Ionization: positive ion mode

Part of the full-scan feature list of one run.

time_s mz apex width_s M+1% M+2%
720 327.260 1.3e1 4 - -
720 114.973 8.1e0 5 - -
720 110.019 4.2e1 38 - -
721 128.952 2.9e1 13 - -
721 269.204 1.2e1 4 - -
721 185.992 6.5e0 4 - -
721 143.962 3.3e1 5 - -
721 393.327 2.5e1 6 - -
721 140.952 1.1e1 7 - -
722 165.990 1.9e1 7 - -
722 424.365 4.9e1 7 - -
722 533.366 2.1e1 3 - -
722 322.296 1.9e1 6 - -
722 397.340 1.9e1 4 - -
722 577.409 1.2e1 5 - -
722 101.070 1.0e1 5 - -
723 467.372 2.5e1 8 - -
723 112.518 2.3e1 20 - -
723 381.350 1.7e1 5 - -
723 171.996 9.1e0 3 - -
723 261.227 2.0e1 5 - -
723 327.254 1.3e1 3 - -
723 117.960 1.1e1 10 - -
723 159.966 7.1e0 3 - -
724 433.244 4.6e1 6 - -
724 349.300 4.1e1 21 - -
724 313.245 4.1e1 13 - -
724 296.143 1.2e1 4 - -
724 576.417 1.9e1 3 - -
725 485.390 2.6e1 3 - -
725 145.960 1.4e1 3 - -
725 101.011 9.9e0 6 - -
725 423.332 4.2e1 5 - -
725 542.438 1.9e1 4 - -
726 433.236 4.2e1 10 20 -
726 532.394 2.0e1 3 - -
726 242.896 8.1e0 5 - -
727 454.385 4.3e1 4 - -
727 438.373 1.0e1 4 - -
727 100.509 4.7e1 33 - -
727 489.341 4.6e1 5 - -
728 523.360 5.2e1 9 - -
728 184.989 5.2e1 9 - -
728 291.256 2.9e1 6 - -
728 415.314 4.8e1 7 - -
728 393.329 2.5e1 7 - -
728 337.279 2.2e1 6 - -
728 397.338 1.6e1 5 - -
728 295.234 1.3e1 5 - -
729 528.403 3.2e1 5 - -
729 115.967 2.8e1 12 - -
729 130.965 2.6e1 6 - -
729 503.361 9.1e0 4 - -
729 128.956 3.0e1 5 - -
729 158.010 1.1e1 5 - -
730 139.989 5.3e1 15 - -
730 512.417 1.3e1 5 - -
731 154.986 2.3e1 6 - -
731 113.016 2.1e1 13 - -
731 125.970 8.8e0 3 - -
731 424.358 4.3e1 7 - -
731 467.363 1.6e1 3 - -
731 275.633 7.1e0 3 - -
731 101.508 6.6e0 7 - -
732 424.371 3.9e1 6 - -
732 423.340 2.8e1 4 - -
732 433.244 2.7e1 6 33 -
732 112.963 9.2e0 4 - -
732 518.330 7.1e0 5 - -
732 165.988 1.6e1 3 - -
732 114.972 9.1e0 5 - -
733 352.316 1.5e1 4 - -
734 437.355 8.9e0 5 - -
734 110.517 7.1e0 6 - -
734 576.402 7.1e0 4 - -
735 394.355 1.7e1 5 - -
735 101.008 8.1e0 6 - -
736 111.520 5.0e1 7 - -
736 143.959 4.1e1 12 - -
736 154.981 2.8e1 5 - -
736 140.953 1.3e1 9 - -
736 128.954 3.0e1 12 - -
736 449.280 1.1e1 6 - -
737 101.078 7.2e0 5 - -
737 579.287 2.9e1 5 - -
737 459.336 1.9e1 4 - -
738 335.264 5.0e1 7 - -
738 393.310 1.4e1 6 - -
738 142.996 1.1e1 4 - -
738 433.238 3.2e1 8 - -
738 579.297 2.9e1 5 41 -
738 468.387 9.1e0 6 - -
739 142.989 1.3e1 9 - -
739 158.003 1.0e1 6 - -
739 110.019 4.5e1 25 - -
739 305.263 1.1e1 5 - -
739 124.965 8.3e0 8 - -
740 143.962 4.1e1 15 - -
741 138.975 1.1e1 7 - -
741 165.989 2.1e1 8 - -
741 101.074 1.0e1 4 - -
741 444.322 7.2e0 5 - -
742 112.516 2.3e1 6 - -
742 454.370 1.2e1 3 - -
742 141.958 4.5e1 7 - -
742 101.508 1.0e1 6 - -
743 355.276 1.0e1 5 - -
743 489.247 8.1e0 6 - -
743 480.319 3.3e1 8 - -
743 144.987 6.2e0 4 - -
744 507.276 1.0e1 2 - -
744 101.007 6.1e0 5 - -
744 183.972 1.1e1 6 - -
745 130.967 1.4e1 4 - -
745 601.464 7.1e0 5 - -
746 111.521 4.3e1 14 - -
746 128.952 2.5e1 4 - -
746 178.996 1.3e1 5 - -
747 243.887 2.5e1 3 - -
747 258.890 9.1e0 4 - -
748 137.968 1.3e1 4 - -
748 112.959 9.1e0 4 - -
748 556.440 2.8e1 6 - -
749 115.966 2.8e1 31 - -
749 496.384 1.0e1 4 - -
749 523.359 5.0e1 9 - -
749 513.432 1.1e1 8 - -
750 110.019 3.4e1 8 - -
750 138.972 1.1e1 4 - -
750 473.354 3.1e1 6 - -
750 223.989 2.6e1 5 - -
750 183.968 1.2e1 5 - -
750 301.143 8.1e0 4 - -
751 481.333 8.1e0 5 - -
751 117.962 1.4e1 12 - -
751 341.360 1.0e1 6 - -
752 112.520 2.6e1 9 - -
752 144.985 8.1e0 5 - -
753 241.886 3.4e1 32 - -
754 182.974 4.6e1 3 - -
754 113.964 4.1e1 3 - -
754 424.375 1.2e1 5 - -
754 256.926 7.1e0 3 - -
755 140.996 3.4e1 14 - -
755 140.958 2.0e1 8 - -
755 380.333 8.1e0 4 - -
755 163.996 7.1e0 4 - -
755 110.021 3.9e1 3 - -
756 113.966 5.1e1 64 - -
756 468.395 3.7e1 4 - -
756 340.356 2.6e1 8 - -
756 335.257 2.3e1 4 - -
756 495.394 1.6e1 10 - -
757 213.882 7.1e0 4 - -
757 141.991 2.7e1 8 - -
757 407.341 2.5e1 16 - -
758 471.242 1.5e1 5 - -
758 557.431 7.1e0 4 - -
758 424.363 2.2e1 7 - -
759 489.257 2.1e1 5 - -
759 482.421 1.3e1 4 - -
759 117.958 1.0e1 4 - -
759 112.964 7.1e0 7 - -
760 143.959 3.7e1 8 - -
760 468.392 4.2e1 8 - -
760 557.446 8.1e0 5 - -
761 512.417 3.6e1 7 - -
761 474.344 1.4e1 7 - -
761 130.968 1.4e1 9 - -
762 111.521 4.7e1 21 - -
762 438.376 1.8e1 3 - -
762 111.969 1.1e1 6 - -
762 165.986 2.4e1 10 - -
762 496.411 9.1e0 6 - -
763 110.019 4.3e1 31 - -
763 223.993 2.7e1 7 - -
763 489.272 1.9e1 5 - -
763 154.996 1.9e1 7 - -
763 125.967 1.3e1 7 - -
763 115.969 3.2e1 6 - -
763 335.265 2.6e1 7 - -
763 128.955 2.6e1 17 - -
763 154.972 2.6e1 5 - -
763 474.355 1.5e1 5 - -
763 100.958 6.1e0 4 - -
764 140.997 3.5e1 9 - -
764 510.284 1.0e1 4 - -
764 145.961 1.6e1 4 - -
764 117.962 1.3e1 5 - -
764 126.968 8.1e0 4 - -
764 178.997 7.7e0 5 - -
764 258.905 7.1e0 3 - -
765 243.891 2.6e1 5 - -
765 509.291 4.7e1 5 - -
766 115.966 3.3e1 5 - -
766 140.955 1.7e1 3 - -
766 513.425 1.2e1 4 - -
766 159.966 1.2e1 4 - -
766 143.959 3.7e1 5 - -
766 137.969 1.3e1 4 - -
766 108.022 8.1e0 4 - -
767 112.962 7.2e0 8 - -
767 185.993 9.1e0 2 - -
767 101.510 8.3e0 3 - -
768 195.989 7.1e0 8 - -
769 385.297 4.6e1 6 - -
769 186.971 4.5e1 5 - -
769 408.365 1.8e1 6 - -
769 128.949 1.7e1 6 - -
769 556.434 1.1e1 10 - -
769 518.378 7.1e0 3 - -
769 468.394 2.8e1 6 - -
769 451.362 1.9e1 5 - -
769 114.018 1.0e1 9 - -
770 245.876 1.0e1 3 - -
770 101.013 8.1e0 4 - -
770 101.507 1.0e1 4 - -
771 243.888 2.7e1 6 - -
771 394.364 2.2e1 3 - -
771 363.314 3.4e1 10 - -
771 128.957 2.1e1 6 - -
772 149.023 6.5e0 4 - -
772 165.992 2.5e1 7 - -
772 125.968 1.7e1 11 - -
772 117.962 1.0e1 8 - -
773 385.301 5.4e1 9 - -
773 154.975 2.5e1 4 - -
774 341.266 1.2e1 4 - -
774 158.005 7.1e0 4 - -
775 112.519 3.1e1 18 - -
775 531.271 1.1e1 3 - -
775 313.911 1.0e1 4 - -
775 101.008 9.1e0 9 - -
775 186.973 4.6e1 4 - -
775 363.316 2.7e1 5 - -
775 101.071 1.5e1 8 - -
775 142.979 1.3e1 4 - -
775 130.964 1.3e1 4 - -
776 512.398 1.4e1 5 - -
776 334.309 1.4e1 4 - -
776 195.994 1.3e1 4 - -
777 678.495 6.1e0 4 - -
777 111.522 5.2e1 9 - -
777 113.965 3.6e1 30 - -
777 165.987 2.7e1 15 - -
777 340.364 2.7e1 6 - -
777 284.918 1.3e1 3 - -
777 517.362 1.2e1 4 - -
777 531.396 1.0e1 3 - -
778 241.889 3.4e1 12 - -
779 509.292 2.8e1 6 - -
779 115.968 2.7e1 16 - -
779 588.367 8.1e0 4 - -
779 130.970 1.2e1 6 - -
779 101.510 1.2e1 4 - -
780 100.013 1.7e1 12 - -
780 284.902 9.1e0 4 - -
780 408.360 1.5e1 5 - -
780 101.505 9.1e0 7 - -
781 128.952 1.6e1 6 - -
781 124.958 9.1e0 6 - -
781 350.329 7.1e0 6 - -
781 114.018 6.7e0 5 - -
781 531.267 1.4e1 3 - -
781 711.461 8.1e0 9 - -
782 125.966 1.3e1 3 - -
782 182.966 4.5e1 3 - -
782 590.407 1.0e1 3 - -
783 491.177 2.9e1 4 - -
783 493.167 1.7e1 5 - -
783 140.997 3.5e1 12 - -
784 137.967 1.6e1 10 - -
784 117.965 1.4e1 3 - -
784 418.259 1.2e1 5 - -
784 571.210 8.1e0 7 - -
784 100.955 6.5e0 5 - -
784 338.286 5.4e1 3 - -
785 143.962 4.6e1 18 - -
785 145.958 1.8e1 11 - -
785 100.012 1.8e1 7 - -
785 363.313 1.3e1 9 - -
787 263.243 3.6e1 11 - -
787 491.179 3.3e1 5 - -
787 115.970 2.5e1 7 - -
787 553.440 8.6e0 5 - -
788 338.279 4.4e1 16 - -
788 165.986 1.9e1 5 - -
788 575.411 1.0e1 5 - -
789 243.892 2.6e1 4 - -
789 125.964 1.3e1 8 - -
789 435.254 4.9e1 12 - -
789 143.958 4.2e1 4 - -
789 457.232 2.1e1 9 - -
789 429.331 1.8e1 5 - -
790 284.912 2.2e1 4 - -
790 142.991 1.7e1 3 - -
790 111.981 1.4e1 7 - -
790 165.990 2.6e1 4 - -
790 140.961 2.2e1 4 - -
791 156.996 1.3e1 11 - -
791 264.241 8.3e0 2 - -
791 108.961 8.1e0 7 - -
791 154.974 3.0e1 5 - -
791 128.951 1.5e1 4 - -
792 117.958 9.1e0 3 - -
792 340.359 9.1e0 3 - -
793 258.907 9.1e0 3 - -
793 493.165 1.6e1 5 - -
793 112.967 8.7e0 5 - -
793 436.267 8.1e0 3 - -
794 263.240 3.2e1 5 - -
794 300.979 2.6e1 3 - -
794 1023.467 7.1e0 5 - -
794 338.287 3.9e1 5 - -
794 270.601 1.5e1 5 - -
795 223.995 2.9e1 5 - -
795 165.985 1.6e1 6 - -
795 271.098 2.6e1 12 - -
795 100.010 1.3e1 2 - -
795 291.115 1.2e1 3 - -
795 624.165 8.1e0 3 - -
795 515.156 7.1e0 4 - -
796 125.971 1.1e1 6 - -
796 101.010 1.0e1 13 - -
796 511.238 1.6e1 5 - -
796 144.988 1.0e1 4 - -
796 114.018 8.1e0 4 - -
796 155.976 7.6e0 2 - -
796 532.175 7.1e0 4 - -
797 263.236 2.8e1 6 - -
797 473.256 2.7e1 12 - -
797 256.922 1.5e1 4 - -
797 639.132 1.3e1 7 - -
797 485.286 8.1e0 4 - -
797 540.190 2.7e1 4 - -
797 115.968 2.5e1 9 - -
797 685.137 1.4e1 3 - -
797 641.126 8.1e0 8 - -
797 111.118 7.1e0 3 - -
798 302.980 4.0e1 6 - -
798 541.188 3.9e1 9 - -
798 241.891 2.4e1 6 - -
798 542.183 1.4e1 4 - -
798 178.987 8.1e0 4 - -
798 536.186 2.6e1 3 - -
798 165.988 2.6e1 5 - -
798 491.169 2.2e1 5 - -
799 435.252 3.2e1 5 - -
799 487.355 3.0e1 6 - -
799 300.985 2.2e1 5 - -
799 144.980 1.6e1 4 - -
799 539.682 7.1e0 6 - -
799 263.242 2.6e1 7 - -
799 145.959 2.2e1 21 - -
799 966.539 1.6e1 3 - -
799 488.174 9.1e0 5 - -
800 917.523 2.6e1 15 - -
800 580.210 1.5e1 7 - -
800 918.495 8.4e0 4 - -
800 540.197 3.0e1 3 - -
800 506.263 2.5e1 3 - -
800 140.465 6.1e0 4 - -
801 290.611 4.7e1 23 - -
801 965.538 4.1e1 13 - -
801 531.398 1.8e1 5 - -
801 492.185 7.1e0 4 - -
801 578.191 3.7e1 13 - -
801 224.986 7.9e0 5 - -
801 102.128 7.1e0 14 - -
802 918.547 1.5e1 6 - -
802 302.983 4.5e1 8 - -
803 511.728 9.4e0 13 - -
803 141.959 3.4e1 5 - -
803 443.336 2.5e1 5 - -
803 128.955 1.3e1 11 - -
803 244.886 7.1e0 5 - -
804 270.096 4.8e1 12 - -
804 541.180 2.9e1 5 - -
804 100.014 1.7e1 9 - -
804 144.983 1.3e1 3 - -
804 137.971 1.1e1 4 - -
804 130.967 8.1e0 16 - -
804 101.962 8.1e0 3 - -
805 186.977 4.0e1 7 - -
805 313.901 8.9e0 6 - -
805 274.849 7.1e0 4 - -
805 509.286 1.7e1 5 - -
805 114.015 1.1e1 12 - -
805 282.914 1.1e1 5 - -
806 491.275 2.6e1 7 - -
806 271.094 2.4e1 5 - -
806 165.989 1.9e1 8 - -
806 496.448 9.1e0 4 - -
806 435.248 2.3e1 5 - -
807 537.190 4.5e1 15 - -
807 141.960 3.5e1 3 - -
808 113.017 3.4e1 34 - -
808 108.960 7.1e0 8 - -
808 540.192 3.7e1 8 - -
808 291.112 1.3e1 13 - -
